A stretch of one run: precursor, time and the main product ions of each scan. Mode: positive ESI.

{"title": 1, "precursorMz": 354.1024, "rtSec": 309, "MZ": [107.085, 121.026, 197.014, 215.024, 247.143, 267.124, 354.105], "relInt": [366, 251, 263, 223, 204, 418, 999]}

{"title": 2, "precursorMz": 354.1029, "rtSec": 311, "MZ": [105.034, 107.088, 121.101, 125.100, 135.079, 149.062, 149.095, 167.106, 189.113, 197.012, 215.021, 247.081, 354.106], "relInt": [522, 999, 372, 436, 387, 465, 334, 398, 285, 293, 424, 297, 608]}

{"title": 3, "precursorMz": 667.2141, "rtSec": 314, "MZ": [227.142, 287.164, 335.179, 335.219, 337.104, 338.107, 353.099, 354.102, 489.209, 549.229, 609.252, 610.256, 665.361], "relInt": [41, 20, 37, 59, 999, 194, 927, 178, 33, 39, 114, 30, 20]}

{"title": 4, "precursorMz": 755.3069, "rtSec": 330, "MZ": [195.116, 211.147, 253.157, 254.162, 313.178, 314.180, 395.180, 455.200, 475.163, 515.224, 575.243, 576.242, 635.264, 636.265, 695.285, 696.289, 697.292, 755.307], "relInt": [45, 17, 102, 32, 59, 17, 28, 40, 18, 48, 89, 21, 191, 62, 435, 161, 39, 999]}

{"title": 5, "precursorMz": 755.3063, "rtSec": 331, "MZ": [195.115, 253.157, 254.159, 313.177, 314.182, 395.182, 409.162, 455.201, 515.220, 516.222, 575.241, 576.251, 635.265, 636.267, 695.285, 696.287, 697.293, 755.307], "relInt": [38, 139, 33, 82, 19, 23, 29, 38, 48, 21, 82, 31, 202, 58, 417, 165, 32, 999]}

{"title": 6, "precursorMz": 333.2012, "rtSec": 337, "MZ": [105.032, 106.036, 125.095, 135.081, 149.010, 149.058, 150.062, 197.013, 215.018, 333.201], "relInt": [279, 33, 22, 21, 22, 999, 114, 22, 31, 45]}

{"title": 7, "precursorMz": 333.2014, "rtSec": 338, "MZ": [105.032, 106.037, 149.058, 150.061, 197.006, 215.020, 333.203], "relInt": [346, 45, 999, 125, 21, 29, 50]}

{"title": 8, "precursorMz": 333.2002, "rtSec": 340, "MZ": [105.033, 106.036, 125.095, 149.058, 150.062, 173.115, 215.024, 333.203], "relInt": [314, 21, 31, 999, 138, 26, 33, 42]}

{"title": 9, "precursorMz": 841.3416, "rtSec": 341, "MZ": [221.130, 279.171, 280.175, 339.192, 340.197, 399.212, 400.221, 541.236, 601.259, 661.279, 662.285, 721.302, 722.303, 723.309, 781.322, 782.325, 783.329, 841.342], "relInt": [18, 59, 19, 59, 25, 17, 14, 18, 37, 64, 16, 113, 53, 14, 332, 142, 33, 999]}

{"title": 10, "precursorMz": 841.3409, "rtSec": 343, "MZ": [221.130, 279.173, 280.175, 339.193, 340.197, 399.213, 400.217, 541.236, 601.260, 661.282, 662.283, 721.298, 722.304, 723.310, 781.320, 782.326, 783.325, 841.341], "relInt": [21, 46, 17, 57, 21, 18, 15, 25, 21, 53, 22, 117, 49, 13, 316, 156, 39, 999]}

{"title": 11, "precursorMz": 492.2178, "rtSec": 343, "MZ": [89.060, 105.033, 106.033, 129.053, 149.022, 149.058, 163.074, 164.079, 193.047, 215.018, 233.075, 267.057, 277.066, 295.120, 375.141, 381.093, 489.281, 490.301], "relInt": [50, 538, 52, 239, 301, 549, 999, 126, 64, 86, 311, 50, 459, 51, 160, 223, 117, 69]}

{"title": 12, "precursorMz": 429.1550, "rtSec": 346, "MZ": [83.049, 85.027, 91.054, 105.033, 107.085, 111.044, 119.085, 123.078, 129.053, 133.065, 135.079, 145.098, 147.114, 364.315, 382.327, 383.334, 410.323, 427.254], "relInt": [60, 56, 58, 72, 381, 68, 999, 63, 117, 99, 564, 63, 83, 100, 247, 79, 59, 56]}

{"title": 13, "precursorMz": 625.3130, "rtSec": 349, "MZ": [393.967, 455.984, 475.990, 477.985, 540.001, 541.004, 558.011, 622.023, 623.026, 625.314], "relInt": [27, 23, 25, 48, 117, 20, 40, 999, 264, 68]}

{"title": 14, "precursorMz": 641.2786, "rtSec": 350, "MZ": [151.074, 205.117, 227.125, 228.133, 245.063, 263.077, 295.231, 301.094, 335.215, 337.102, 415.155, 429.335, 453.175, 454.179, 455.185, 471.187, 639.326, 641.278], "relInt": [255, 137, 612, 73, 127, 238, 75, 109, 106, 288, 82, 73, 761, 184, 82, 347, 70, 999]}

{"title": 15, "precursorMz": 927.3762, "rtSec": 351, "MZ": [247.144, 305.186, 365.206, 366.210, 425.227, 426.230, 567.253, 627.268, 687.297, 747.314, 748.317, 807.335, 808.336, 809.339, 867.357, 868.359, 869.364, 927.376], "relInt": [10, 23, 28, 14, 25, 15, 8, 12, 18, 35, 13, 77, 33, 9, 218, 103, 28, 999]}

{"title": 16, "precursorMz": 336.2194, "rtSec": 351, "MZ": [95.085, 105.033, 149.058, 150.061, 201.153, 215.018, 247.084, 259.117, 276.226, 294.242, 336.221], "relInt": [315, 653, 668, 521, 247, 609, 356, 272, 403, 868, 999]}

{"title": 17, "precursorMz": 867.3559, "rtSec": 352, "MZ": [221.130, 305.187, 306.188, 365.208, 366.213, 425.226, 453.184, 507.229, 567.246, 627.272, 687.295, 688.293, 747.312, 748.320, 807.333, 808.339, 809.339, 867.356], "relInt": [16, 40, 25, 49, 24, 31, 17, 18, 16, 20, 37, 19, 74, 34, 234, 102, 32, 999]}

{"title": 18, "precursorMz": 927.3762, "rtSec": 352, "MZ": [247.144, 305.185, 365.207, 366.209, 425.228, 426.231, 486.256, 627.271, 687.290, 747.315, 748.317, 807.333, 808.340, 809.347, 867.354, 868.359, 869.362, 927.376], "relInt": [9, 19, 43, 16, 25, 15, 10, 11, 19, 36, 14, 94, 47, 12, 242, 110, 29, 999]}

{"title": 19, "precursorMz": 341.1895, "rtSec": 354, "MZ": [91.054, 95.052, 105.033, 106.035, 121.100, 129.036, 149.060, 163.074, 209.115, 215.023, 247.082, 285.129, 341.189], "relInt": [32, 34, 973, 63, 38, 33, 40, 999, 34, 58, 43, 134, 555]}

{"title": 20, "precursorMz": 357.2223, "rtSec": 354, "MZ": [85.028, 93.066, 95.048, 97.098, 105.032, 109.101, 121.028, 122.031, 149.057, 157.084, 161.057, 163.074, 164.077, 179.036, 179.068, 187.147, 215.020, 355.283], "relInt": [93, 51, 64, 44, 789, 50, 999, 131, 113, 48, 77, 910, 44, 48, 717, 44, 48, 54]}

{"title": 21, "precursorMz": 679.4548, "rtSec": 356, "MZ": [199.146, 335.218, 336.214, 337.100, 338.103, 363.115, 364.125, 365.132, 365.225, 366.136, 367.150, 367.208, 368.212, 413.182, 415.168, 677.382, 677.436, 679.455], "relInt": [17, 16, 6, 103, 23, 38, 13, 219, 20, 54, 7, 39, 19, 7, 7, 7, 23, 999]}

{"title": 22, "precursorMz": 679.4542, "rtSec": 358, "MZ": [149.059, 337.102, 338.105, 363.116, 365.133, 365.188, 365.225, 366.134, 366.224, 367.140, 367.204, 677.438, 679.454], "relInt": [45, 648, 127, 50, 999, 77, 79, 241, 22, 34, 100, 28, 983]}

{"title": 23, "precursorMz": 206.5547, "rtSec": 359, "MZ": [77.039, 78.042, 95.048, 105.034, 106.038, 117.001, 150.980, 160.988, 165.992, 168.994, 179.000, 197.010, 198.013], "relInt": [71, 46, 207, 999, 114, 119, 122, 182, 72, 48, 488, 790, 69]}

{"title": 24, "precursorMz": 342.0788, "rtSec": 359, "MZ": [77.039, 95.049, 105.033, 106.036, 149.058, 150.062, 150.982, 163.074, 168.992, 176.998, 194.972, 195.008, 212.983, 220.986, 230.992, 238.998, 265.009, 283.024], "relInt": [42, 71, 999, 98, 655, 67, 202, 122, 97, 46, 58, 120, 170, 39, 59, 186, 60, 215]}

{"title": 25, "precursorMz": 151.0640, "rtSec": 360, "MZ": [77.039, 78.042, 95.049, 96.052, 105.034, 106.037, 149.058], "relInt": [245, 26, 301, 34, 999, 154, 198]}

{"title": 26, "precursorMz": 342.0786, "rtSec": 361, "MZ": [77.038, 95.048, 105.033, 106.037, 149.058, 150.062, 150.983, 163.073, 168.992, 176.997, 194.973, 195.008, 212.982, 220.987, 230.992, 238.997, 265.009, 283.023], "relInt": [54, 60, 999, 89, 650, 65, 192, 92, 101, 51, 62, 87, 211, 40, 69, 247, 72, 239]}

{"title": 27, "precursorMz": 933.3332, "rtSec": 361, "MZ": [469.043, 619.219, 620.222, 621.221, 622.222, 637.229, 638.232], "relInt": [86, 999, 356, 110, 22, 107, 36]}

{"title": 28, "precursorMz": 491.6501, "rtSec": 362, "MZ": [105.033, 106.036, 149.058, 150.061, 178.999, 197.010, 215.020, 267.051, 273.074, 285.061, 334.093, 335.095, 345.060, 371.076, 372.080, 389.086, 475.101, 476.104], "relInt": [406, 34, 630, 66, 38, 73, 111, 69, 25, 88, 999, 138, 33, 127, 31, 102, 300, 82]}

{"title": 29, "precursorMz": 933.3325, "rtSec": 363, "MZ": [469.042, 619.218, 620.221, 621.221, 622.222, 637.229, 638.231], "relInt": [84, 999, 355, 110, 23, 109, 39]}

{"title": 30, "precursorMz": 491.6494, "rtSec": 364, "MZ": [105.032, 106.036, 149.058, 150.061, 178.999, 197.009, 215.020, 267.050, 273.074, 285.060, 334.092, 335.095, 345.059, 371.075, 372.078, 389.085, 475.101, 476.105], "relInt": [417, 34, 661, 70, 44, 74, 123, 64, 28, 87, 999, 125, 37, 127, 30, 100, 310, 84]}

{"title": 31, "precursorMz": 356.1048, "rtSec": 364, "MZ": [105.032, 106.035, 119.049, 149.058, 150.061, 160.989, 178.999, 197.009, 215.019, 267.053, 285.061, 311.075], "relInt": [453, 31, 84, 999, 33, 31, 44, 80, 112, 40, 56, 43]}

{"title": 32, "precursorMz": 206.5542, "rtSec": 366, "MZ": [77.040, 84.960, 95.049, 105.033, 106.039, 116.997, 150.981, 160.988, 168.994, 178.998, 184.000, 197.009], "relInt": [116, 60, 287, 999, 89, 82, 106, 158, 76, 265, 52, 739]}

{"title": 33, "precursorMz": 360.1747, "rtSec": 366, "MZ": [105.032, 106.035, 119.046, 149.058, 150.061, 161.056, 163.073, 164.077], "relInt": [361, 61, 24, 999, 100, 34, 120, 20]}

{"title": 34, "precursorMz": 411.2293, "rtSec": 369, "MZ": [105.034, 109.099, 121.101, 149.058, 409.251, 411.230], "relInt": [90, 62, 53, 121, 49, 999]}

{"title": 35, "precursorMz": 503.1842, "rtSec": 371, "MZ": [99.043, 105.032, 149.057, 150.060, 193.082, 337.123], "relInt": [23, 132, 999, 107, 46, 20]}

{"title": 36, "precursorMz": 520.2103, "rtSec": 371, "MZ": [99.044, 105.032, 149.057, 150.061, 184.070, 193.083, 271.067, 337.124], "relInt": [29, 119, 999, 98, 68, 80, 20, 46]}

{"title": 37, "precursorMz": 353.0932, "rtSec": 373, "MZ": [93.069, 105.032, 105.069, 121.025, 135.114, 142.156, 149.057, 215.017, 229.071, 233.075, 234.078, 247.083, 261.103, 291.224, 296.250, 337.200, 351.178, 351.203], "relInt": [50, 51, 46, 49, 74, 66, 61, 43, 64, 999, 140, 78, 46, 59, 54, 72, 41, 55]}

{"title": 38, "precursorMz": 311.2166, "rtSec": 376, "MZ": [81.068, 93.070, 95.085, 97.100, 105.032, 107.083, 121.063, 122.981, 125.094, 133.097, 140.993, 145.100, 149.057, 177.126, 275.196, 293.207, 294.209, 295.217], "relInt": [49, 36, 50, 40, 443, 66, 37, 62, 49, 38, 84, 37, 999, 40, 75, 824, 147, 39]}

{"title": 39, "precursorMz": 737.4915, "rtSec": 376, "MZ": [149.057, 157.100, 227.125, 240.082, 337.099, 365.133, 366.136, 421.183, 423.190, 441.206, 494.230, 614.269, 674.287, 675.291, 734.312, 735.315, 735.418, 737.492], "relInt": [9, 13, 7, 12, 12, 14, 14, 11, 8, 7, 11, 9, 32, 9, 77, 30, 18, 999]}

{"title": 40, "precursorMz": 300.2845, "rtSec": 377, "MZ": [79.055, 83.085, 93.069, 95.081, 97.099, 105.032, 107.083, 109.100, 135.116, 247.080, 252.265, 253.266, 264.264, 265.265, 282.273, 283.278], "relInt": [70, 90, 52, 104, 46, 108, 83, 57, 61, 62, 407, 49, 416, 92, 999, 144]}

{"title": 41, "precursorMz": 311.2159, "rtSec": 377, "MZ": [81.068, 83.085, 93.070, 95.047, 95.084, 97.101, 99.081, 105.032, 107.084, 121.062, 121.099, 133.098, 135.077, 149.057, 165.122, 275.200, 293.206, 294.208], "relInt": [59, 36, 41, 34, 34, 41, 48, 400, 43, 36, 40, 30, 39, 907, 40, 49, 999, 137]}

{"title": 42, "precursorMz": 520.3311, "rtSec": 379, "MZ": [86.096, 104.106, 105.032, 124.998, 149.059, 163.071, 184.070, 185.072, 258.108, 261.105, 305.092, 337.267, 409.121, 502.320, 520.331], "relInt": [40, 224, 33, 81, 26, 85, 999, 52, 28, 50, 32, 37, 30, 47, 208]}

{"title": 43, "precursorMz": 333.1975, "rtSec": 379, "MZ": [105.032, 106.035, 149.057, 150.060, 197.010, 215.018, 333.194], "relInt": [286, 35, 999, 118, 21, 47, 22]}

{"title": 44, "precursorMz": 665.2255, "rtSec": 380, "MZ": [337.099, 338.101, 351.114, 352.118, 353.119], "relInt": [587, 119, 999, 234, 29]}

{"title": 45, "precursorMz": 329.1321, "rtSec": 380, "MZ": [91.054, 105.032, 106.036, 119.048, 120.050, 149.057, 150.060, 163.072, 164.077], "relInt": [31, 352, 25, 442, 44, 999, 65, 690, 86]}

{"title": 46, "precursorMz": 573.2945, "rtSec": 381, "MZ": [98.983, 155.007, 173.017, 239.231, 261.029, 261.104, 313.268, 314.272, 315.277, 335.072, 337.099, 338.102, 365.132, 393.235], "relInt": [21, 106, 22, 38, 36, 106, 999, 204, 40, 32, 190, 25, 28, 27]}

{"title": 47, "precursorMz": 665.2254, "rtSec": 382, "MZ": [337.099, 338.102, 351.114, 352.118, 353.123], "relInt": [746, 141, 999, 230, 28]}

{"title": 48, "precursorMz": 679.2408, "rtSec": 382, "MZ": [337.098, 338.101, 351.114, 352.118, 353.120, 365.129, 366.133], "relInt": [123, 24, 999, 203, 34, 237, 52]}

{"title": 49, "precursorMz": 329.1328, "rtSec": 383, "MZ": [91.053, 105.032, 105.068, 119.047, 120.050, 149.057, 150.060, 163.073, 164.074], "relInt": [44, 266, 24, 474, 46, 999, 60, 639, 69]}

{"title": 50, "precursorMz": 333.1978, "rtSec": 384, "MZ": [105.032, 149.057, 150.059, 215.018, 331.181, 333.199], "relInt": [291, 999, 113, 53, 40, 49]}

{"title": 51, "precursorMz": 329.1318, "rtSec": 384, "MZ": [105.032, 105.068, 106.037, 109.064, 119.047, 149.057, 150.061, 163.072, 164.076], "relInt": [268, 20, 20, 20, 284, 999, 42, 356, 35]}

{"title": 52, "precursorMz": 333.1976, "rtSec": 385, "MZ": [105.032, 106.035, 149.057, 150.060, 178.998, 197.009, 215.020, 331.185, 333.199], "relInt": [305, 24, 999, 108, 21, 26, 50, 26, 66]}

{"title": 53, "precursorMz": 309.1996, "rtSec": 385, "MZ": [81.034, 105.032, 107.085, 109.100, 121.098, 123.042, 135.079, 149.058, 151.109, 153.089, 163.108, 165.088, 166.091, 179.103, 193.119, 194.121, 263.195, 293.204], "relInt": [40, 151, 50, 52, 45, 130, 54, 152, 57, 43, 40, 445, 67, 98, 999, 70, 65, 48]}

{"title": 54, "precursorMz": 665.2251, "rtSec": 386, "MZ": [89.058, 124.078, 133.084, 149.059, 278.073, 331.179, 333.198, 337.097, 338.101, 345.174, 346.175, 347.202, 351.115, 352.115, 367.176, 661.620, 661.885, 663.420], "relInt": [42, 31, 75, 36, 30, 35, 54, 314, 69, 310, 56, 34, 429, 122, 63, 30, 35, 999]}

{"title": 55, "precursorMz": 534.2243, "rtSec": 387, "MZ": [105.032, 113.058, 149.057, 150.061, 193.082, 351.138], "relInt": [97, 37, 999, 113, 92, 34]}

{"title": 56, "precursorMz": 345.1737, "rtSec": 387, "MZ": [105.031, 106.037, 158.981, 163.072, 164.075, 215.040, 233.050, 289.112, 290.116, 307.278, 345.174], "relInt": [458, 30, 32, 488, 24, 106, 165, 455, 38, 17, 999]}

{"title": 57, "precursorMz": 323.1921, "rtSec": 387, "MZ": [109.003, 136.997, 138.001, 155.007, 211.070], "relInt": [107, 999, 28, 121, 33]}

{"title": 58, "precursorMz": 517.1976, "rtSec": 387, "MZ": [105.032, 113.058, 149.057, 150.060, 193.082], "relInt": [116, 38, 999, 116, 65]}

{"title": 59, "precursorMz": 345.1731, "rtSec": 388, "MZ": [105.032, 106.035, 145.095, 149.054, 158.977, 163.072, 164.075, 215.042, 233.048, 289.113, 290.109, 345.173], "relInt": [935, 34, 49, 43, 37, 761, 101, 68, 111, 548, 36, 999]}

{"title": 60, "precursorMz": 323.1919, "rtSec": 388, "MZ": [109.003, 136.997, 138.000, 155.007, 211.067], "relInt": [116, 999, 38, 140, 36]}

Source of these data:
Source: Homo sapiens
Acquired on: maXis
Preparation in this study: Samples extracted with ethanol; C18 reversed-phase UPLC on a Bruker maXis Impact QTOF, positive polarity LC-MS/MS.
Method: C18 RP-UPLC maXis Impact positive mode
Material: feces
Clinical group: healthy late preterm infant
Repository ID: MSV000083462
